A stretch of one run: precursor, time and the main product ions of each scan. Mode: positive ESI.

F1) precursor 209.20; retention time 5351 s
<mz>191.0776 190.2102 168.1245 167.0058 148.9864</mz>
<h>85 7 2 56 100</h>

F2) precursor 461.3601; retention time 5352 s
<mz>443.3614 321.1651 307.1753 303.1241 289.1519 155.1550 148.9306 141.1019 113.0998 99.0864</mz>
<h>5 35 48 93 100 63 11 100 10 49</h>

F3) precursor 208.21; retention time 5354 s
<mz>100.1115</mz>
<h>100</h>

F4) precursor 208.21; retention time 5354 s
<mz>206.4486 191.1603 182.2826 180.2862 167.1157 166.2732 149.1918 139.1927 130.3399 100.2777</mz>
<h>35 79 100 55 96 37 47 97 32 34</h>

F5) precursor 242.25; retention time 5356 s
<mz>225.0925 224.1255 215.1128 200.0128 197.1332 196.1454 195.1304 183.0974 182.1523 143.1495</mz>
<h>29 66 12 39 45 23 16 57 98 100</h>

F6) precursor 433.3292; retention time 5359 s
<mz>416.3889 415.4717 320.9467 307.2234 293.2346 289.0963 275.1473 149.0262 141.1395 127.0864</mz>
<h>7 10 9 25 22 97 100 22 94 88</h>

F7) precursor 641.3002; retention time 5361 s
<mz>632.9935 624.3226 623.5533 622.0574 581.4427 556.3897 524.7594 340.0235 267.2938 249.2596</mz>
<h>3 100 37 3 4 6 7 24 49 3</h>

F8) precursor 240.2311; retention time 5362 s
<mz>223.2137 207.2242 199.9811 182.1222 181.1488 180.2229 169.1630 164.1898 152.1945 86.1081</mz>
<h>44 19 11 100 96 73 34 19 24 32</h>

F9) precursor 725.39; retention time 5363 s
<mz>708.4568 707.6595 666.5543 627.5227 608.7478 365.3607 364.1835 351.4030 339.9055 333.3446</mz>
<h>76 39 82 32 100 21 52 83 32 14</h>

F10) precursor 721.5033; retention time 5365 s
<mz>705.5984 704.7845 703.7524 661.5570 637.2551 595.4612 573.3674 551.5734 459.4365 184.0271</mz>
<h>100 30 85 40 19 77 19 24 23 30</h>

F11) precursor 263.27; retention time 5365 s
<mz>245.2242 212.9165 199.1868 150.1138 134.9611 132.1377 103.8862 100.9739</mz>
<h>5 3 2 3 2 100 2 2</h>

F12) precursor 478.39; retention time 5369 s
<mz>419.8503 360.8365 322.9138 304.9030 263.9041 245.8850 167.9934 103.1302 102.1272 97.0297</mz>
<h>100 31 20 23 5 3 13 4 17 3</h>

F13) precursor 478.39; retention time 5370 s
<mz>470.2375 461.3719 460.2693 436.4266 434.1516 420.0157 419.0663 418.2542 395.9300 393.0954</mz>
<h>33 100 51 21 15 42 36 22 24 46</h>

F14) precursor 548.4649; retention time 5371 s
<mz>539.9694 532.3574 531.4646 530.5364 513.5946 502.5810 489.3409 488.5100 462.7256 270.1391</mz>
<h>38 28 100 80 36 25 35 38 28 41</h>

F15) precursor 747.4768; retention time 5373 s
<mz>730.0261 704.3293 606.5626 469.3282 301.1060 184.1292</mz>
<h>3 2 8 100 19 3</h>

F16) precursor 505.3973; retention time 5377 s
<mz>496.8889 488.3308 487.4037 475.3107 462.5097 420.8170 361.0655 337.3203 335.2755 315.2675</mz>
<h>80 53 100 34 24 38 26 24 33 25</h>

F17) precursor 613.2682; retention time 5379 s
<mz>596.2660 580.2451 554.4713 553.5970 529.0976 357.2104 356.1844 355.0725 339.8862 239.2947</mz>
<h>100 6 7 6 5 7 8 7 10 31</h>

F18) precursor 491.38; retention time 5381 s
<mz>483.1858 474.4182 473.4739 455.2796 435.2965 433.2327 432.2153 406.9480 366.3719 329.2159</mz>
<h>45 100 61 19 42 21 19 19 18 16</h>

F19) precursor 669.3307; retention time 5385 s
<mz>652.9539 652.3319 651.6093 610.9631 609.2257 584.2075 552.6956 436.1045 339.9644 295.2667</mz>
<h>4 100 41 7 6 4 14 9 24 90</h>

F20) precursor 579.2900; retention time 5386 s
<mz>562.6573 561.3782 519.4284 301.0642</mz>
<h>13 3 2 100</h>

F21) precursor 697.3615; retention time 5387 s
<mz>680.5334 679.9007 678.7458 639.5092 580.8731 566.9500 552.7035 340.1489 323.2689 305.3261</mz>
<h>53 49 7 5 12 7 7 28 100 16</h>

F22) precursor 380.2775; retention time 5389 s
<mz>362.3704 352.3659 337.9767 335.9966 322.1057 320.9947 320.2070 268.0760 249.1746 123.1299</mz>
<h>100 50 46 41 71 57 74 55 94 39</h>

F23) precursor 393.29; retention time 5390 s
<mz>376.3861 375.3123 281.2322 280.0976 279.1404 262.1901 168.1248 151.0273 150.0570 149.0687</mz>
<h>100 23 65 25 7 8 9 22 36 34</h>

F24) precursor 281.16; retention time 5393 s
<mz>281.1563 269.1013 186.2360 151.0282 150.0264 149.0229 115.8456 104.9924 91.0881</mz>
<h>18 15 12 77 100 83 15 16 15</h>

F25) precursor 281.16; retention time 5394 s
<mz>264.1221 263.2018 221.1099 207.0940 206.1154 205.0389 181.7827 151.0978 150.0963 149.0383</mz>
<h>4 11 3 100 40 18 4 12 9 7</h>

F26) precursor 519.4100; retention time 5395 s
<mz>502.5602 501.4414 477.3327 463.5057 461.4460 459.5587 435.2486 432.3403 387.0992 295.1192</mz>
<h>20 100 21 18 37 39 51 15 16 16</h>

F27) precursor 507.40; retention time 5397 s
<mz>453.7938 391.6726 286.1076 281.9483 215.0797 187.1367 184.8881 97.9887</mz>
<h>100 97 81 89 100 91 83 84</h>

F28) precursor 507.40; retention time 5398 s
<mz>499.0871 490.6677 489.5402 450.2265 449.2752 448.1617 395.3036 279.0157 253.0727 225.1071</mz>
<h>43 37 100 62 71 48 57 42 39 43</h>

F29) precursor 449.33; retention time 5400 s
<mz>432.2841 431.3198 309.2355 308.3600 291.2001 290.1830 289.1771 142.0984 141.1140 85.0476</mz>
<h>9 8 33 26 94 100 35 76 90 49</h>

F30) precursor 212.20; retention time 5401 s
<mz>195.0788 194.1278 176.0958 166.1685 153.1045 152.0962 141.1778 125.1365 111.0757 58.0063</mz>
<h>31 46 8 38 14 10 100 13 11 51</h>

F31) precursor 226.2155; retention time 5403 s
<mz>209.2161 208.2163 185.0141 180.1255 169.2115 167.2019 166.1306 164.1614 152.1342 141.1681</mz>
<h>21 100 14 82 48 18 75 13 12 36</h>

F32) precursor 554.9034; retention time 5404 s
<mz>548.8022 536.6024 389.7919 316.0030 298.3371 297.3337 296.3299 224.8258 101.1182</mz>
<h>9 61 10 12 64 100 56 11 8</h>

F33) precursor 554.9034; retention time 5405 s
<mz>538.4985 537.7699 536.5480 509.5494 495.3818 470.3454 469.3268 354.4310 314.3118 313.2877</mz>
<h>8 100 11 6 3 25 7 3 3 4</h>

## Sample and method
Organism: Homo sapiens
MS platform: LTQ Orbitrap Velos
Study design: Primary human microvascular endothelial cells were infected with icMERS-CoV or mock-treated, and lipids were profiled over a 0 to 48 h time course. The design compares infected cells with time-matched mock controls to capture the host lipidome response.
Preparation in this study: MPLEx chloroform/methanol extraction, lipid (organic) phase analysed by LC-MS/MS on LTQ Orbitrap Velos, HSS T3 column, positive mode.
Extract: MPLEx chloroform phase (lipids)
Time: 24 h
Material: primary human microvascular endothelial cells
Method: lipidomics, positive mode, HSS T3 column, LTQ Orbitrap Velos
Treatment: mock infection
Data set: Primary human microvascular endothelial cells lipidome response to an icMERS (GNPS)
